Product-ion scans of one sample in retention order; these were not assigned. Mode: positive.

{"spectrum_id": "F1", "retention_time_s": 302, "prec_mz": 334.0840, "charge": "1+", "Mz": [60.045, 158.974, 252.030, 270.042, 271.045, 273.054, 288.052, 289.055, 292.988, 293.058, 293.992, 294.061, 304.072, 311.068, 315.065, 334.080], "abundance": [5, 8, 6, 57, 4, 6, 60, 4, 5, 100, 8, 10, 5, 20, 5, 74]}

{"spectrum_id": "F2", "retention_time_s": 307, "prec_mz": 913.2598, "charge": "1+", "Mz": [336.003, 345.016, 392.065, 393.068, 394.070, 419.174, 447.121, 448.128, 449.131, 450.133, 539.076, 674.142, 716.154, 717.156], "abundance": [14, 4, 88, 18, 4, 6, 6, 100, 25, 8, 5, 10, 50, 11]}

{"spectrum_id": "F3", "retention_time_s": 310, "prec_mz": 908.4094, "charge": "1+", "Mz": [336.003, 345.016, 390.070, 392.065, 393.068, 446.133, 448.128, 449.131, 711.305], "abundance": [10, 4, 4, 84, 12, 5, 100, 18, 6]}

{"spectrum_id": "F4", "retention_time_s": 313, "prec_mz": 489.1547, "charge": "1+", "Mz": [336.003, 345.016, 374.055, 392.065, 393.068, 448.128, 449.131], "abundance": [20, 9, 6, 100, 11, 81, 11]}

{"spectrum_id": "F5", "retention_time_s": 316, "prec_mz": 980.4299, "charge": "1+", "Mz": [326.068, 336.003, 345.016, 392.065, 393.068, 448.128, 449.131, 605.278, 636.296, 679.314, 680.317], "abundance": [4, 11, 4, 86, 9, 100, 12, 11, 7, 25, 6]}

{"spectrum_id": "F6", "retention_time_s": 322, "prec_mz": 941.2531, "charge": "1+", "Mz": [336.003, 345.016, 392.065, 393.068, 448.128, 449.131], "abundance": [12, 5, 86, 10, 100, 14]}

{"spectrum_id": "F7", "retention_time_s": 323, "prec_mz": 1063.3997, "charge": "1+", "Mz": [392.065, 419.174, 420.178, 448.128], "abundance": [23, 100, 10, 25]}

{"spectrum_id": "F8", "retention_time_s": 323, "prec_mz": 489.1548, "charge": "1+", "Mz": [336.003, 345.016, 374.055, 392.065, 393.068, 448.128, 449.131], "abundance": [21, 9, 6, 100, 11, 81, 11]}

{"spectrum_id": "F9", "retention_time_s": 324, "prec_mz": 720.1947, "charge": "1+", "Mz": [362.007, 392.065, 448.128, 467.029, 468.031, 523.091, 524.094], "abundance": [4, 6, 6, 36, 5, 100, 18]}

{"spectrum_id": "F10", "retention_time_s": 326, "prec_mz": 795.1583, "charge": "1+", "Mz": [307.013, 391.070, 392.066, 448.128, 449.131, 467.029, 523.092, 579.226, 598.054, 599.057], "abundance": [4, 9, 21, 19, 5, 4, 12, 4, 100, 19]}

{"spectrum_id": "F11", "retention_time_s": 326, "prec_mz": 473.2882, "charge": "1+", "Mz": [69.070, 71.049, 81.070, 83.085, 86.096, 95.085, 111.080, 121.101, 123.117, 127.075, 189.091, 203.106, 311.200, 315.031, 329.210, 413.104, 437.267, 455.276], "abundance": [59, 95, 67, 58, 81, 69, 64, 51, 54, 50, 100, 47, 48, 60, 57, 65, 47, 85]}

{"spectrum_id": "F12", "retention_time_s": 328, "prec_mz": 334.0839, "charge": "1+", "Mz": [158.974, 176.984, 213.979, 252.030, 270.042, 271.045, 273.075, 288.052, 289.053, 292.988, 293.058, 293.993, 294.061, 311.068, 334.083], "abundance": [8, 4, 4, 7, 61, 5, 16, 62, 8, 7, 100, 11, 10, 23, 41]}

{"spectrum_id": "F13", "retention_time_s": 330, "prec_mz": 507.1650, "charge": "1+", "Mz": [186.112, 336.003, 345.016, 374.055, 392.066, 393.069, 448.128, 449.131], "abundance": [5, 19, 8, 5, 100, 11, 95, 12]}

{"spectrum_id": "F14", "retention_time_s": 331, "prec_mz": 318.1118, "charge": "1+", "Mz": [236.058, 254.069, 272.080, 273.083, 277.085, 290.091, 295.096, 318.112], "abundance": [4, 11, 100, 6, 6, 31, 29, 7]}

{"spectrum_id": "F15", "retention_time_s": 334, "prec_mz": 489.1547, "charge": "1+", "Mz": [336.003, 345.016, 374.055, 392.065, 393.068, 448.128, 449.131], "abundance": [22, 9, 6, 100, 13, 83, 13]}

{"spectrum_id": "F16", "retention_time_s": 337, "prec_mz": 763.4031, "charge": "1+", "Mz": [212.971, 230.982, 286.060, 287.043, 310.059, 311.068, 312.076, 324.077, 325.059, 336.003, 341.079, 392.066, 448.128, 449.131, 505.247, 506.255, 566.300, 567.303], "abundance": [34, 42, 62, 25, 22, 58, 84, 14, 16, 12, 20, 100, 99, 15, 19, 17, 88, 17]}

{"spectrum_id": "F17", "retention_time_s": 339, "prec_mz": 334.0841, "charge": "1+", "Mz": [158.974, 161.096, 175.015, 176.985, 177.020, 189.091, 213.979, 252.030, 270.042, 271.045, 288.052, 289.055, 292.988, 293.058, 293.993, 294.061, 311.068, 334.084], "abundance": [8, 8, 5, 4, 6, 7, 5, 6, 59, 5, 63, 5, 8, 100, 13, 9, 24, 42]}

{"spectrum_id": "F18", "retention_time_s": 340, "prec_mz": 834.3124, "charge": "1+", "Mz": [336.003, 392.065, 393.068, 432.049, 442.167, 448.128, 449.131, 607.198, 637.208, 638.211], "abundance": [9, 60, 7, 23, 4, 57, 8, 14, 100, 22]}

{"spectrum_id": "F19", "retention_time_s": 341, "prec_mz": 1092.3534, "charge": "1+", "Mz": [336.003, 345.015, 374.055, 392.065, 393.068, 448.127, 449.130], "abundance": [15, 6, 4, 89, 9, 100, 13]}

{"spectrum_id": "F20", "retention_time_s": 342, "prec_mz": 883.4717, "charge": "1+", "Mz": [371.218, 419.175, 497.286, 498.290], "abundance": [19, 4, 100, 19]}

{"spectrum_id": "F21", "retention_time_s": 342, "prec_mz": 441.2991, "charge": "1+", "Mz": [69.070, 71.085, 81.070, 83.085, 95.085, 99.080, 107.085, 109.101, 173.096, 175.111, 217.158, 227.143, 267.174, 269.189, 277.107, 395.295, 405.281, 423.289], "abundance": [42, 85, 100, 38, 72, 33, 48, 62, 40, 37, 44, 37, 41, 34, 40, 44, 57, 93]}

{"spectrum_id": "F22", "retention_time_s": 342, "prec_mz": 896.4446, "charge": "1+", "Mz": [326.067, 336.003, 392.066, 393.068, 448.128, 449.131, 625.304, 656.323, 663.320, 681.329, 699.341, 700.344], "abundance": [5, 10, 82, 11, 100, 17, 9, 4, 9, 4, 23, 6]}

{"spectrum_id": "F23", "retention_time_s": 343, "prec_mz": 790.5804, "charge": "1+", "Mz": [60.045, 280.263, 298.273, 316.284, 317.287], "abundance": [41, 10, 12, 100, 11]}

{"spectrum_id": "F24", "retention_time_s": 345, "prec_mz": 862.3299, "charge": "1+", "Mz": [119.085, 311.044, 336.003, 345.016, 392.066, 393.068, 397.081, 448.128, 449.131, 531.154], "abundance": [10, 22, 12, 4, 91, 8, 5, 100, 11, 5]}

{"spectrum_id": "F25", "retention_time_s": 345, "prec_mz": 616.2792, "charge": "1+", "Mz": [419.175, 420.178], "abundance": [100, 11]}

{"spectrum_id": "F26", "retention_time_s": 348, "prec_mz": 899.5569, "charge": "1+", "Mz": [280.263, 281.266, 392.065, 419.175, 437.192, 438.196, 448.128, 485.286, 486.292, 726.453, 758.479, 839.534, 853.549, 871.560, 899.555], "abundance": [3, 1, 2, 1, 29, 5, 2, 8, 1, 1, 1, 2, 1, 3, 100]}

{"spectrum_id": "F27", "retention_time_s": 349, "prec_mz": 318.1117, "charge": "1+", "Mz": [60.045, 121.065, 236.058, 254.069, 272.080, 273.084, 277.085, 290.091, 295.096, 318.113], "abundance": [14, 4, 4, 12, 100, 7, 7, 30, 30, 7]}

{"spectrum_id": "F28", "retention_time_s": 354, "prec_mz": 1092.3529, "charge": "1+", "Mz": [336.003, 345.016, 374.055, 392.065, 393.068, 448.128, 449.131], "abundance": [16, 7, 5, 96, 9, 100, 10]}

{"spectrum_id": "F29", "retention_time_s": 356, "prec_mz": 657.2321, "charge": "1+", "Mz": [336.003, 345.016, 392.065, 393.068, 448.128, 449.131, 460.128, 657.233], "abundance": [12, 5, 88, 9, 100, 13, 6, 5]}

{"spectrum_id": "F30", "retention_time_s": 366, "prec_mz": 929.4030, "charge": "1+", "Mz": [212.971, 230.982, 288.052, 310.060, 311.043, 312.052, 313.060, 325.060, 334.158, 335.166, 337.273, 343.070, 365.055, 376.192, 378.184, 408.195, 605.300, 606.303], "abundance": [19, 29, 14, 22, 21, 20, 66, 46, 62, 97, 13, 22, 22, 18, 16, 47, 100, 19]}

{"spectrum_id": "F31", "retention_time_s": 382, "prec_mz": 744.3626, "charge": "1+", "Mz": [308.293, 332.142, 336.003, 392.065, 393.069, 448.128, 449.131, 529.248], "abundance": [4, 9, 11, 76, 8, 100, 14, 6]}

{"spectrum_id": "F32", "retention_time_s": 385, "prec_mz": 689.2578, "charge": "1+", "Mz": [336.003, 345.016, 348.003, 350.018, 392.065, 393.068, 404.065, 405.072, 406.080, 431.088, 436.092, 448.128, 449.131, 460.128, 461.135, 462.142, 492.154, 493.157], "abundance": [13, 6, 14, 7, 93, 11, 24, 14, 11, 4, 18, 100, 14, 18, 11, 5, 74, 11]}

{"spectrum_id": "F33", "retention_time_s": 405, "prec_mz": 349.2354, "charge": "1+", "Mz": [69.070, 81.070, 95.049, 95.085, 107.085, 109.101, 121.101, 123.044, 135.117, 141.054, 191.179, 195.099, 221.116, 295.205, 313.215, 317.210, 331.226, 349.234], "abundance": [9, 8, 9, 10, 8, 23, 10, 10, 8, 12, 10, 8, 6, 8, 17, 7, 23, 100]}

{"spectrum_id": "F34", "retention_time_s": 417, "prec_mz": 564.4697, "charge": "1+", "Mz": [86.096, 184.073, 310.246, 422.370, 564.469], "abundance": [3, 36, 4, 3, 100]}

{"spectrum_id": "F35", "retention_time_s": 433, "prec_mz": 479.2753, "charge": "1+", "Mz": [353.208, 354.211, 371.218, 479.273], "abundance": [33, 4, 1, 100]}

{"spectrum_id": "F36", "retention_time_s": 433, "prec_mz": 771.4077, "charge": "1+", "Mz": [195.002, 281.058, 306.279, 336.003, 337.083, 351.099, 352.192, 377.200, 392.065, 393.069, 448.128, 449.131, 487.225, 574.305, 575.308], "abundance": [5, 11, 5, 13, 4, 5, 5, 11, 92, 11, 100, 15, 4, 61, 15]}

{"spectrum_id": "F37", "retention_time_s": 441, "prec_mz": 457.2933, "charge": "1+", "Mz": [57.070, 69.070, 81.070, 83.085, 95.085, 107.085, 109.101, 121.101, 123.116, 127.075, 137.132, 161.132, 189.091, 197.132, 215.143, 243.137, 313.215, 439.276], "abundance": [26, 98, 54, 49, 46, 48, 28, 27, 29, 39, 26, 28, 32, 28, 33, 100, 64, 31]}

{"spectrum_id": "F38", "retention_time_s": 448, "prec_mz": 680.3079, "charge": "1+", "Mz": [147.116, 270.042, 336.076, 364.071, 412.156, 421.141, 438.144, 440.188, 442.203, 448.127, 463.152, 465.131, 466.135, 485.222, 609.260, 610.263, 637.292, 680.307], "abundance": [8, 8, 9, 13, 34, 11, 26, 12, 9, 9, 8, 100, 12, 10, 95, 18, 26, 43]}

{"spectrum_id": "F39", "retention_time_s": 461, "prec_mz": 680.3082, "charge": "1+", "Mz": [184.073, 288.052, 336.075, 364.071, 412.156, 421.141, 438.143, 440.187, 442.203, 447.118, 448.127, 465.131, 466.133, 483.205, 609.260, 610.263, 637.291, 680.308], "abundance": [20, 9, 10, 13, 36, 13, 24, 11, 9, 9, 9, 100, 13, 10, 90, 20, 27, 42]}

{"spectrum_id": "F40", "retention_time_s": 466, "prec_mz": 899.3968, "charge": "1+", "Mz": [364.071, 412.156, 421.141, 438.144, 440.188, 442.203, 448.127, 465.131, 466.134, 483.205, 485.219, 609.260, 610.262, 637.291, 662.300, 680.309, 681.312, 899.400], "abundance": [10, 31, 12, 22, 11, 8, 9, 86, 11, 8, 6, 100, 21, 29, 7, 88, 20, 24]}

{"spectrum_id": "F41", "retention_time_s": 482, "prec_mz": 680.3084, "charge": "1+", "Mz": [270.042, 336.076, 364.070, 412.156, 421.140, 438.143, 440.188, 442.203, 447.117, 448.127, 465.131, 466.133, 483.205, 485.222, 609.260, 610.263, 637.291, 680.309], "abundance": [10, 10, 14, 38, 14, 28, 13, 10, 11, 12, 100, 13, 12, 9, 95, 19, 28, 46]}

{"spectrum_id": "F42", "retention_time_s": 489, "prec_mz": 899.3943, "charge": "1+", "Mz": [236.089, 364.071, 412.156, 421.141, 438.143, 440.188, 442.203, 448.126, 465.130, 466.133, 483.204, 609.260, 610.262, 637.291, 662.299, 680.309, 681.312, 899.398], "abundance": [8, 10, 36, 13, 21, 12, 8, 9, 83, 11, 7, 100, 21, 29, 7, 84, 21, 21]}

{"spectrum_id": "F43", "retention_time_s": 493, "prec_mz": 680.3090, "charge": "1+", "Mz": [270.042, 288.052, 336.075, 364.071, 412.156, 421.141, 438.143, 440.188, 442.203, 447.118, 448.127, 465.131, 466.133, 483.205, 609.260, 610.263, 637.292, 680.310], "abundance": [10, 9, 12, 15, 38, 14, 28, 12, 9, 10, 12, 100, 13, 12, 84, 21, 26, 40]}

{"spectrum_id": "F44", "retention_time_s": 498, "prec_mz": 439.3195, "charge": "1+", "Mz": [57.070, 69.070, 81.070, 83.085, 85.065, 93.070, 95.085, 107.085, 109.101, 121.101, 123.117, 165.091, 175.148, 203.106, 399.211, 399.325, 421.312, 439.324], "abundance": [29, 100, 59, 43, 45, 26, 62, 39, 44, 40, 28, 31, 29, 25, 28, 23, 31, 67]}

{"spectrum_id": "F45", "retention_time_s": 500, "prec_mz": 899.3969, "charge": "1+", "Mz": [364.070, 412.156, 421.141, 438.143, 440.188, 442.203, 447.118, 448.127, 465.131, 466.134, 483.205, 609.260, 610.263, 637.291, 638.294, 680.309, 681.312, 899.383], "abundance": [9, 32, 10, 19, 9, 9, 7, 7, 79, 10, 8, 100, 21, 29, 7, 96, 22, 16]}

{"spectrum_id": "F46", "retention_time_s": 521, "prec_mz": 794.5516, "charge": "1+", "Mz": [184.073, 220.094, 319.223, 320.227, 579.437, 597.447, 598.451, 794.551], "abundance": [11, 61, 51, 6, 4, 100, 26, 48]}

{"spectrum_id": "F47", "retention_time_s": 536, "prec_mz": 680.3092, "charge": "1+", "Mz": [270.042, 288.052, 336.076, 364.071, 412.156, 421.141, 438.143, 440.188, 442.202, 447.117, 448.127, 465.131, 466.134, 483.206, 609.260, 610.263, 637.291, 680.310], "abundance": [9, 9, 9, 13, 39, 15, 21, 12, 10, 9, 9, 100, 13, 8, 92, 18, 29, 42]}

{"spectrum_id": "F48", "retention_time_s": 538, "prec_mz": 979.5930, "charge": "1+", "Mz": [306.278, 347.094, 365.104, 421.130, 537.302, 538.305, 699.353, 700.356, 817.540, 979.592], "abundance": [2, 2, 5, 3, 34, 5, 43, 8, 5, 100]}

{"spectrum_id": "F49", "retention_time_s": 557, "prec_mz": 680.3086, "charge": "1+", "Mz": [270.042, 336.076, 364.071, 412.156, 421.140, 438.144, 440.188, 442.203, 447.118, 448.127, 453.183, 465.131, 466.134, 483.206, 609.260, 610.263, 637.291, 680.309], "abundance": [9, 9, 12, 37, 14, 24, 11, 10, 9, 9, 9, 100, 13, 9, 93, 20, 29, 46]}

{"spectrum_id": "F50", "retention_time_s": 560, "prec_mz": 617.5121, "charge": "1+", "Mz": [67.054, 69.070, 81.070, 83.085, 93.070, 95.085, 97.101, 107.085, 109.101, 121.101, 123.117, 135.117, 177.054, 306.278, 335.257, 339.250, 339.289, 599.503], "abundance": [69, 40, 100, 37, 38, 94, 28, 34, 55, 41, 32, 35, 24, 51, 24, 64, 27, 23]}

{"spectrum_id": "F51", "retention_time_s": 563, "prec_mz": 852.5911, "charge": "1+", "Mz": [220.094, 319.224, 375.249, 655.489, 656.492, 852.591], "abundance": [49, 17, 7, 100, 24, 45]}

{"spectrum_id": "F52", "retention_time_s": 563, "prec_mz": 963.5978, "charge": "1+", "Mz": [81.070, 259.078, 539.318, 540.321, 609.325, 627.332, 681.340, 682.349, 683.356, 684.362, 963.597], "abundance": [1, 1, 22, 3, 1, 2, 1, 2, 3, 2, 100]}

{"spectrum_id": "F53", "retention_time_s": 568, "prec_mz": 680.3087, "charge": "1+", "Mz": [270.042, 288.052, 336.075, 364.071, 412.156, 421.141, 438.144, 440.188, 442.202, 447.119, 448.127, 465.131, 466.134, 483.204, 609.260, 610.263, 637.291, 680.303], "abundance": [9, 8, 9, 12, 33, 13, 21, 10, 10, 10, 9, 100, 15, 8, 89, 20, 26, 43]}

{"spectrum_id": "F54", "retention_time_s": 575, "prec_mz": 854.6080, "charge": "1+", "Mz": [81.070, 154.050, 210.112, 220.094, 321.239, 377.265, 378.190, 392.065, 448.128, 460.128, 461.134, 656.492, 657.240, 657.504, 658.508, 854.607], "abundance": [4, 9, 5, 50, 21, 6, 8, 18, 20, 15, 6, 4, 5, 100, 26, 42]}

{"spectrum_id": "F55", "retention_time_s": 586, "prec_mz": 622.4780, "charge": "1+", "Mz": [81.070, 95.085, 306.278, 317.208, 318.211, 342.239, 622.478], "abundance": [3, 2, 3, 48, 4, 11, 100]}

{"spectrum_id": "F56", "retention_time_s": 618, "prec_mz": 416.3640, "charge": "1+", "Mz": [150.067, 151.075, 152.082, 164.083, 177.091, 191.106, 200.091, 398.269, 416.364], "abundance": [28, 99, 10, 4, 5, 30, 6, 6, 100]}

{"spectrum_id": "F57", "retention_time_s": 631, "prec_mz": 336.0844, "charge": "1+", "Mz": [169.974, 187.985, 211.001, 215.979, 229.959, 230.963, 233.990, 238.996, 257.006, 280.022, 290.053, 295.058, 313.068, 336.085], "abundance": [4, 7, 10, 6, 100, 4, 14, 32, 9, 11, 6, 23, 44, 58]}

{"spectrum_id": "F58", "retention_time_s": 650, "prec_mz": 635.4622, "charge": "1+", "Mz": [163.036, 495.416, 496.419, 635.462], "abundance": [10, 39, 6, 100]}

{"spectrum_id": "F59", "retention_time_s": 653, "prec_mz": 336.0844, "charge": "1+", "Mz": [169.974, 187.985, 211.001, 215.980, 229.959, 233.990, 238.996, 257.006, 280.022, 290.053, 295.058, 313.069, 336.085], "abundance": [4, 7, 11, 4, 100, 11, 36, 12, 13, 7, 23, 43, 53]}

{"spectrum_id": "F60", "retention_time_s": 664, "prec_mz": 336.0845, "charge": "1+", "Mz": [169.974, 187.985, 211.001, 215.980, 229.959, 230.962, 233.990, 238.996, 254.032, 257.006, 280.022, 290.053, 295.058, 313.069, 314.072, 336.085], "abundance": [4, 9, 12, 6, 100, 4, 14, 37, 4, 13, 12, 7, 24, 48, 5, 59]}

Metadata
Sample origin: Alternaria
Acquired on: Q Exactive
Study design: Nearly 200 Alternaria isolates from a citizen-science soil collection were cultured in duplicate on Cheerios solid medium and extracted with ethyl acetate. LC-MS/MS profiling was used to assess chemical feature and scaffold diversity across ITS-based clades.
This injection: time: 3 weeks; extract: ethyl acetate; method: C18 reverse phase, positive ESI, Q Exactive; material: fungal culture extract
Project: Chemical and Genetic Fungal Diversity
Tags: LCMS, ALTERNARIA
